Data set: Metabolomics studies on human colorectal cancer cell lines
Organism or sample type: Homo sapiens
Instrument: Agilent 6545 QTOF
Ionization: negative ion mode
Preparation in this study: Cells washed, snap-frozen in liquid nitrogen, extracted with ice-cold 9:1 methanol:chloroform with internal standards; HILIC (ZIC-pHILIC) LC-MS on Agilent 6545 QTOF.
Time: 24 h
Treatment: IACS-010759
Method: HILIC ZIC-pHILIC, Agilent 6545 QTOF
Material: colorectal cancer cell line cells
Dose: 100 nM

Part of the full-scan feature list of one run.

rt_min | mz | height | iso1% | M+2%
17.97 | 74.036 | 3.8e3 | - | -
17.98 | 377.936 | 2.2e3 | - | -
18.01 | 74.025 | 7.3e3 | - | -
18.02 | 120.053 | 4.2e3 | - | -
18.03 | 394.999 | 2.7e3 | - | -
18.03 | 443.908 | 2.2e3 | - | -
18.03 | 79.003 | 2.1e3 | - | -
18.06 | 231.060 | 4.2e3 | - | -
18.06 | 824.722 | 3.2e3 | - | -
18.06 | 189.013 | 3.1e3 | - | -
18.07 | 78.978 | 2.5e3 | - | -
18.09 | 546.823 | 3.5e3 | - | -
18.10 | 506.831 | 5.6e3 | - | -
18.11 | 174.971 | 4.3e3 | - | -
18.11 | 188.017 | 3.5e3 | - | -
18.12 | 334.916 | 6.3e3 | - | -
18.12 | 144.027 | 2.3e3 | - | -
18.13 | 337.927 | 3.5e3 | - | -
18.13 | 930.686 | 2.2e3 | - | -
18.14 | 612.794 | 4.2e3 | - | -
18.15 | 400.890 | 6.2e3 | - | -
18.15 | 234.922 | 2.8e3 | - | -
18.15 | 126.031 | 2.3e3 | - | -
18.15 | 352.099 | 2.2e3 | - | -
18.15 | 612.823 | 2.1e3 | - | -
18.18 | 100.986 | 5.0e3 | - | -
18.19 | 294.981 | 2.3e3 | - | -
18.20 | 100.998 | 2.4e3 | - | -
18.20 | 257.929 | 2.4e3 | - | -
18.21 | 162.975 | 2.3e3 | - | -
18.21 | 177.040 | 2.1e3 | - | -
18.23 | 234.926 | 3.2e3 | - | -
18.26 | 417.094 | 3.1e3 | - | -
18.26 | 394.997 | 2.3e3 | - | -
18.28 | 440.883 | 3.2e3 | - | -
18.28 | 331.000 | 2.5e3 | - | -
18.29 | 156.946 | 4.3e3 | - | -
18.30 | 247.445 | 2.1e3 | - | -
18.31 | 111.001 | 2.6e3 | - | -
18.32 | 458.825 | 2.2e3 | - | -
18.33 | 352.860 | 2.8e3 | - | -
18.36 | 352.098 | 2.5e3 | - | -
18.36 | 259.022 | 2.4e3 | - | -
18.37 | 101.036 | 7.1e3 | - | -
18.37 | 242.960 | 3.1e3 | - | -
18.37 | 199.954 | 2.1e3 | - | -
18.39 | 145.029 | 6.6e3 | - | -
18.39 | 234.924 | 3.8e3 | - | -
18.39 | 436.843 | 2.1e3 | - | -
18.41 | 120.053 | 4.8e3 | - | -
18.42 | 257.925 | 2.3e3 | - | -
18.44 | 506.990 | 5.2e3 | - | -
18.45 | 440.861 | 5.0e3 | - | -
18.45 | 507.015 | 3.0e3 | - | -
18.45 | 103.004 | 2.5e3 | - | -
18.46 | 440.883 | 2.6e3 | - | -
18.48 | 571.932 | 4.0e3 | - | -
18.49 | 593.915 | 2.5e3 | - | -
18.51 | 168.991 | 7.0e3 | - | -
18.51 | 549.951 | 6.1e3 | 24 | -
18.51 | 527.994 | 5.7e3 | - | -
18.53 | 169.007 | 3.9e3 | - | -
18.54 | 134.061 | 2.9e3 | - | -
18.55 | 426.021 | 2.3e3 | - | -
18.56 | 562.898 | 2.2e3 | - | -
18.60 | 333.079 | 5.0e3 | 18 | -
18.60 | 120.053 | 4.9e3 | - | -
18.60 | 238.999 | 2.1e3 | - | -
18.62 | 603.986 | 2.5e3 | - | -
18.64 | 257.924 | 2.4e3 | - | -
18.66 | 289.031 | 2.5e3 | - | -
18.67 | 235.991 | 3.2e3 | - | -
18.67 | 384.955 | 2.2e3 | - | -
18.67 | 331.000 | 2.1e3 | - | -
18.68 | 72.994 | 4.7e3 | - | -
18.69 | 237.006 | 4.7e3 | - | -
18.69 | 73.004 | 2.4e3 | - | -
18.69 | 1055.015 | 2.3e3 | - | -
18.71 | 155.011 | 3.7e3 | - | -
18.71 | 136.985 | 2.8e3 | - | -
18.72 | 135.032 | 8.4e3 | - | -
18.72 | 72.018 | 2.8e3 | - | -
18.72 | 159.010 | 2.4e3 | - | -
18.72 | 72.029 | 2.1e3 | - | -
18.73 | 87.009 | 6.0e3 | - | -
18.73 | 90.027 | 3.6e3 | - | -
18.73 | 87.021 | 3.3e3 | - | -
18.74 | 174.971 | 3.1e3 | - | -
18.75 | 163.041 | 2.4e3 | - | -
18.76 | 236.987 | 9.2e3 | 16 | 22
18.76 | 1054.014 | 7.4e3 | - | -
18.76 | 163.025 | 3.8e3 | - | -
18.77 | 117.008 | 3.2e3 | - | -
18.80 | 154.996 | 6.9e3 | - | -
18.80 | 238.978 | 3.7e3 | - | -
18.80 | 444.995 | 2.3e3 | - | -
18.80 | 247.448 | 2.1e3 | - | -
18.82 | 400.891 | 4.1e3 | - | -
18.82 | 234.926 | 2.8e3 | - | -
18.82 | 562.898 | 2.5e3 | - | -
18.85 | 281.003 | 2.8e3 | - | -
18.90 | 132.923 | 2.7e3 | - | -
18.90 | 609.010 | 2.3e3 | 32 | -
18.92 | 352.097 | 2.9e3 | - | -
18.92 | 234.941 | 2.3e3 | - | -
18.94 | 565.047 | 9.6e3 | 21 | -
18.94 | 587.027 | 3.7e3 | 28 | -
18.98 | 103.004 | 2.5e3 | - | -
18.98 | 257.929 | 2.3e3 | - | -
19.00 | 193.035 | 3.9e3 | - | -
19.02 | 234.925 | 5.2e3 | - | -
19.02 | 400.891 | 3.3e3 | - | -
19.03 | 494.994 | 2.4e3 | - | -
19.03 | 244.985 | 2.1e3 | - | -
19.04 | 306.096 | 2.4e3 | - | -
19.07 | 238.996 | 2.3e3 | - | -
19.08 | 189.051 | 3.5e3 | - | -
19.09 | 78.977 | 3.5e3 | - | -
19.10 | 444.996 | 2.4e3 | - | -
19.11 | 311.168 | 2.1e3 | - | -
19.13 | 234.939 | 3.0e3 | - | -
19.17 | 258.940 | 4.6e3 | - | -
19.17 | 370.868 | 2.4e3 | - | -
19.17 | 189.069 | 2.1e3 | - | -
19.18 | 194.939 | 3.1e3 | - | -
19.19 | 257.931 | 2.5e3 | - | -
19.21 | 302.927 | 2.2e3 | - | -
19.22 | 603.987 | 2.8e3 | - | -
19.22 | 352.860 | 2.3e3 | - | -
19.25 | 231.005 | 2.8e3 | - | -
19.25 | 144.991 | 2.8e3 | - | -
19.25 | 435.087 | 2.5e3 | - | -
19.26 | 120.053 | 4.9e3 | - | -
19.27 | 137.987 | 2.3e3 | - | -
19.29 | 425.079 | 2.9e3 | 40 | -
19.29 | 238.996 | 2.6e3 | - | -
19.31 | 440.132 | 3.0e3 | - | -
19.31 | 100.998 | 2.1e3 | - | -
19.33 | 293.891 | 3.4e3 | - | -
19.34 | 131.007 | 2.2e3 | - | -
19.35 | 350.869 | 3.4e3 | - | -
19.35 | 111.001 | 2.9e3 | - | -
19.35 | 116.929 | 2.2e3 | - | -
19.36 | 310.901 | 7.9e3 | - | -
19.36 | 416.841 | 3.0e3 | - | -
19.36 | 391.907 | 2.7e3 | - | -
19.36 | 350.891 | 2.2e3 | - | -
19.37 | 352.098 | 4.1e3 | - | -
19.37 | 544.965 | 3.7e3 | - | -
19.38 | 173.974 | 9.4e3 | - | -
19.38 | 292.911 | 6.1e3 | - | -
19.38 | 456.833 | 2.1e3 | - | -
19.39 | 234.924 | 6.6e3 | - | -
19.39 | 197.958 | 4.4e3 | - | -
19.39 | 196.903 | 2.6e3 | - | -
19.39 | 430.972 | 2.4e3 | - | -
19.42 | 233.924 | 8.0e3 | - | -
19.42 | 132.044 | 2.9e3 | - | -
19.42 | 494.993 | 2.1e3 | - | -
19.43 | 371.537 | 2.4e3 | - | -
19.44 | 156.946 | 8.3e3 | - | -
19.45 | 238.979 | 4.4e3 | - | -
19.45 | 214.914 | 3.5e3 | - | -
19.45 | 175.036 | 3.0e3 | - | -
19.46 | 155.962 | 5.8e3 | - | -
19.46 | 132.030 | 4.9e3 | - | -
19.46 | 188.997 | 2.7e3 | - | -
19.47 | 313.930 | 5.2e3 | - | -
19.47 | 560.899 | 3.9e3 | - | -
19.47 | 313.952 | 2.6e3 | - | -
19.48 | 371.540 | 2.1e3 | - | -
19.49 | 130.993 | 3.9e3 | - | -
19.49 | 244.985 | 2.9e3 | - | -
19.51 | 234.004 | 5.8e3 | - | -
19.51 | 233.942 | 4.9e3 | - | -
19.51 | 137.936 | 3.7e3 | - | -
19.51 | 234.022 | 3.2e3 | - | -
19.51 | 189.031 | 2.5e3 | - | -
19.52 | 120.053 | 5.2e3 | - | -
19.52 | 603.985 | 2.2e3 | - | -
19.53 | 244.923 | 2.9e3 | - | -
19.55 | 417.095 | 6.3e3 | - | -
19.55 | 174.971 | 6.0e3 | - | -
19.55 | 146.025 | 4.9e3 | - | -
19.55 | 190.031 | 3.0e3 | - | -
19.55 | 146.040 | 2.4e3 | - | -
19.55 | 239.042 | 2.3e3 | - | -
19.56 | 205.053 | 5.6e3 | - | -
19.56 | 190.014 | 5.5e3 | - | -
19.56 | 326.032 | 2.3e3 | - | -
19.57 | 310.876 | 5.4e3 | - | -
19.57 | 444.994 | 2.8e3 | - | -
19.57 | 293.175 | 2.1e3 | - | -
19.60 | 353.078 | 2.1e3 | - | -
19.61 | 344.978 | 3.8e3 | - | -
19.61 | 221.029 | 3.6e3 | - | -
19.62 | 380.976 | 2.9e3 | - | -
19.63 | 359.140 | 4.7e3 | - | -
19.63 | 205.069 | 2.5e3 | - | -
19.63 | 223.170 | 2.2e3 | - | -
19.64 | 61.999 | 6.2e3 | - | -
19.64 | 181.061 | 6.2e3 | - | -
19.64 | 201.038 | 4.8e3 | - | -
19.64 | 305.067 | 2.9e3 | - | -
19.64 | 99.021 | 2.8e3 | - | -
19.64 | 115.934 | 2.7e3 | - | -
19.65 | 611.143 | 8.2e3 | 33 | -
19.65 | 239.041 | 2.8e3 | - | -
19.65 | 283.030 | 2.2e3 | - | -
19.66 | 125.024 | 5.7e3 | - | -
19.66 | 99.009 | 5.0e3 | - | -
19.66 | 352.097 | 4.2e3 | - | -
19.66 | 117.019 | 4.0e3 | - | -
19.66 | 418.076 | 3.0e3 | 26 | -
19.66 | 125.038 | 2.6e3 | - | -
19.66 | 233.020 | 2.6e3 | - | -
19.66 | 223.046 | 2.5e3 | - | -
19.68 | 359.118 | 9.5e3 | - | -
19.68 | 239.022 | 5.5e3 | - | -
19.68 | 159.030 | 3.1e3 | - | -
19.68 | 71.014 | 2.8e3 | - | -
19.68 | 194.906 | 2.8e3 | - | -
19.68 | 101.024 | 2.5e3 | - | -
19.68 | 306.094 | 2.2e3 | - | -
19.69 | 161.060 | 9.0e3 | - | -
19.69 | 87.021 | 6.2e3 | - | -
19.69 | 221.012 | 5.7e3 | - | -
19.69 | 244.905 | 5.0e3 | - | -
19.69 | 201.055 | 2.7e3 | - | -
19.71 | 241.964 | 2.3e3 | - | -
19.72 | 292.911 | 4.2e3 | - | -
19.72 | 242.051 | 3.0e3 | - | -
19.73 | 141.019 | 3.0e3 | - | -
19.73 | 139.015 | 2.1e3 | - | -
19.75 | 174.971 | 6.0e3 | - | -
19.75 | 366.843 | 3.2e3 | - | -
19.77 | 394.997 | 2.7e3 | - | -
19.78 | 234.922 | 5.3e3 | - | -
19.78 | 257.930 | 2.1e3 | - | -
19.78 | 331.001 | 2.1e3 | - | -
19.80 | 239.158 | 2.4e3 | - | -
19.81 | 156.960 | 4.0e3 | - | -
19.83 | 448.789 | 2.3e3 | - | -
19.84 | 204.930 | 3.8e3 | - | -
19.84 | 189.032 | 2.2e3 | - | -
19.86 | 234.925 | 3.8e3 | - | -
19.87 | 352.098 | 3.1e3 | - | -
19.89 | 204.913 | 7.5e3 | - | -
19.89 | 233.943 | 2.7e3 | - | -
19.89 | 326.871 | 2.4e3 | - | -
19.92 | 382.818 | 3.3e3 | - | -
19.93 | 154.077 | 5.5e3 | - | -
19.93 | 257.924 | 2.5e3 | - | -
19.95 | 197.975 | 2.2e3 | - | -
19.97 | 144.975 | 4.2e3 | - | -
19.98 | 260.879 | 5.4e3 | - | -
19.98 | 238.981 | 3.3e3 | - | -
20.00 | 464.762 | 2.8e3 | - | -
20.01 | 326.850 | 4.3e3 | - | -
20.05 | 482.960 | 5.9e3 | - | -
20.05 | 326.872 | 2.3e3 | - | -
20.05 | 394.998 | 2.2e3 | - | -
20.06 | 603.985 | 2.4e3 | - | -
20.07 | 100.986 | 3.8e3 | - | -
20.07 | 100.999 | 2.4e3 | - | -
20.09 | 482.985 | 3.1e3 | - | -
20.09 | 337.926 | 2.8e3 | - | -
20.10 | 292.829 | 2.2e3 | - | -
20.13 | 120.053 | 4.8e3 | - | -
20.13 | 588.073 | 2.2e3 | - | -
20.15 | 560.899 | 3.2e3 | - | -
20.21 | 281.003 | 2.4e3 | - | -
20.21 | 238.978 | 2.2e3 | - | -
20.22 | 138.956 | 4.4e3 | - | -
20.22 | 394.998 | 2.4e3 | - | -
20.23 | 342.846 | 2.5e3 | - | -
20.24 | 170.970 | 2.3e3 | - | -
20.26 | 342.825 | 5.7e3 | - | -
20.26 | 352.098 | 2.7e3 | - | -
20.26 | 222.886 | 2.3e3 | - | -
20.27 | 71.025 | 3.8e3 | - | -
20.28 | 376.943 | 2.1e3 | - | -
20.31 | 338.988 | 9.9e3 | - | -
20.31 | 292.848 | 2.1e3 | - | -
20.32 | 339.009 | 4.8e3 | - | -
20.33 | 174.955 | 3.6e3 | - | -
20.34 | 71.014 | 6.9e3 | - | -
20.34 | 276.873 | 3.6e3 | - | -
20.35 | 276.853 | 7.4e3 | - | -
20.41 | 242.979 | 2.1e3 | - | -
20.42 | 220.905 | 5.5e3 | - | -
20.44 | 481.976 | 2.2e3 | - | -
20.49 | 496.711 | 3.8e3 | - | -
20.49 | 480.737 | 3.7e3 | - | -
20.52 | 376.770 | 2.6e3 | - | -
20.52 | 430.739 | 2.5e3 | - | -
20.53 | 496.710 | 4.3e3 | - | -
20.53 | 417.094 | 2.4e3 | - | -
20.54 | 360.796 | 2.9e3 | - | -
20.59 | 138.942 | 8.2e3 | - | -
20.60 | 236.879 | 7.7e3 | - | -
20.60 | 120.053 | 4.4e3 | - | -
20.60 | 302.928 | 2.4e3 | - | -
20.61 | 116.973 | 7.6e3 | - | -
20.61 | 374.795 | 3.2e3 | - | -
20.61 | 294.825 | 2.4e3 | - | -
20.62 | 154.915 | 8.9e3 | - | -
20.64 | 416.763 | 2.1e3 | - | -
20.66 | 72.981 | 4.3e3 | - | -
20.66 | 336.817 | 3.1e3 | - | -
20.67 | 336.838 | 2.2e3 | - | -
20.67 | 238.878 | 2.1e3 | - | -
20.69 | 72.970 | 6.5e3 | - | -
20.72 | 292.827 | 6.2e3 | - | -
20.72 | 358.821 | 3.6e3 | - | -
20.72 | 292.847 | 3.3e3 | - | -
20.72 | 414.788 | 2.5e3 | - | -
20.76 | 358.799 | 7.5e3 | - | -
20.76 | 191.036 | 5.6e3 | - | -
20.76 | 512.683 | 2.2e3 | - | -
20.77 | 111.009 | 2.8e3 | - | -
20.78 | 330.982 | 2.6e3 | - | -
20.80 | 394.998 | 2.2e3 | - | -
20.84 | 156.945 | 2.7e3 | - | -
20.85 | 238.859 | 3.6e3 | - | -
20.85 | 242.979 | 2.3e3 | - | -
20.86 | 96.960 | 7.2e3 | - | -
20.86 | 134.916 | 2.3e3 | - | -
20.87 | 374.773 | 6.0e3 | - | -
20.87 | 498.708 | 2.3e3 | - | -
20.90 | 414.766 | 4.2e3 | - | -
20.90 | 458.755 | 2.1e3 | - | -
20.92 | 162.948 | 2.3e3 | - | -
20.96 | 281.002 | 2.1e3 | - | -
20.97 | 374.796 | 2.6e3 | - | -
21.02 | 422.086 | 2.8e3 | - | -
21.03 | 220.887 | 9.8e3 | - | -
21.04 | 360.799 | 2.5e3 | - | -
21.05 | 417.094 | 2.7e3 | - | -
21.10 | 417.072 | 4.8e3 | - | -
21.12 | 111.002 | 3.2e3 | - | -
21.14 | 414.765 | 4.2e3 | - | -
21.15 | 394.998 | 2.4e3 | - | -
21.16 | 1047.905 | 3.7e3 | - | -
21.17 | 414.789 | 2.3e3 | - | -
21.19 | 417.093 | 2.9e3 | - | -
21.19 | 292.847 | 2.4e3 | - | -
21.21 | 174.972 | 2.4e3 | - | -
21.21 | 281.002 | 2.2e3 | - | -
21.22 | 96.990 | 3.7e3 | - | -
21.22 | 337.927 | 2.3e3 | - | -
21.24 | 469.943 | 2.3e3 | - | -
21.25 | 222.886 | 2.2e3 | - | -
21.26 | 352.097 | 2.4e3 | - | -
21.29 | 120.053 | 4.9e3 | - | -
21.30 | 339.903 | 2.4e3 | - | -
21.31 | 276.873 | 3.4e3 | - | -
21.31 | 398.814 | 2.2e3 | - | -
21.34 | 398.791 | 3.7e3 | - | -
21.35 | 231.005 | 2.4e3 | - | -
21.41 | 581.957 | 2.1e3 | - | -
21.41 | 257.925 | 2.1e3 | - | -
21.43 | 174.972 | 2.3e3 | - | -
21.47 | 417.096 | 3.7e3 | - | -
21.48 | 260.901 | 2.3e3 | - | -
21.51 | 394.998 | 2.2e3 | - | -
21.52 | 382.818 | 2.5e3 | - | -
21.54 | 144.991 | 3.1e3 | - | -
21.54 | 560.900 | 2.6e3 | - | -
21.56 | 174.971 | 3.0e3 | - | -
21.65 | 560.900 | 2.8e3 | - | -
21.67 | 188.981 | 7.9e3 | - | -
21.68 | 120.053 | 5.1e3 | - | -
21.70 | 100.999 | 2.3e3 | - | -
21.74 | 337.926 | 2.7e3 | - | -
21.75 | 326.851 | 3.5e3 | - | -
21.77 | 239.158 | 2.1e3 | - | -
21.77 | 132.938 | 2.1e3 | - | -
21.81 | 579.051 | 3.2e3 | 29 | -
21.82 | 78.977 | 3.0e3 | - | -
21.84 | 394.998 | 2.6e3 | - | -
21.86 | 579.026 | 6.4e3 | - | -
21.91 | 394.976 | 5.0e3 | - | -
21.92 | 258.941 | 4.0e3 | - | -
21.92 | 234.941 | 2.5e3 | - | -
21.92 | 326.030 | 2.3e3 | - | -
21.92 | 139.014 | 2.2e3 | - | -
21.93 | 188.998 | 3.8e3 | - | -
21.93 | 111.001 | 2.2e3 | - | -
21.95 | 560.901 | 2.6e3 | - | -
21.95 | 189.033 | 2.1e3 | - | -
21.96 | 281.003 | 2.8e3 | - | -
21.96 | 255.233 | 2.6e3 | - | -
22.01 | 194.923 | 3.9e3 | - | -
22.02 | 120.053 | 6.2e3 | - | -
22.04 | 210.990 | 2.4e3 | - | -
22.05 | 352.098 | 4.9e3 | - | -
22.08 | 603.988 | 2.4e3 | - | -
22.09 | 313.952 | 2.5e3 | - | -
22.10 | 204.930 | 3.3e3 | - | -
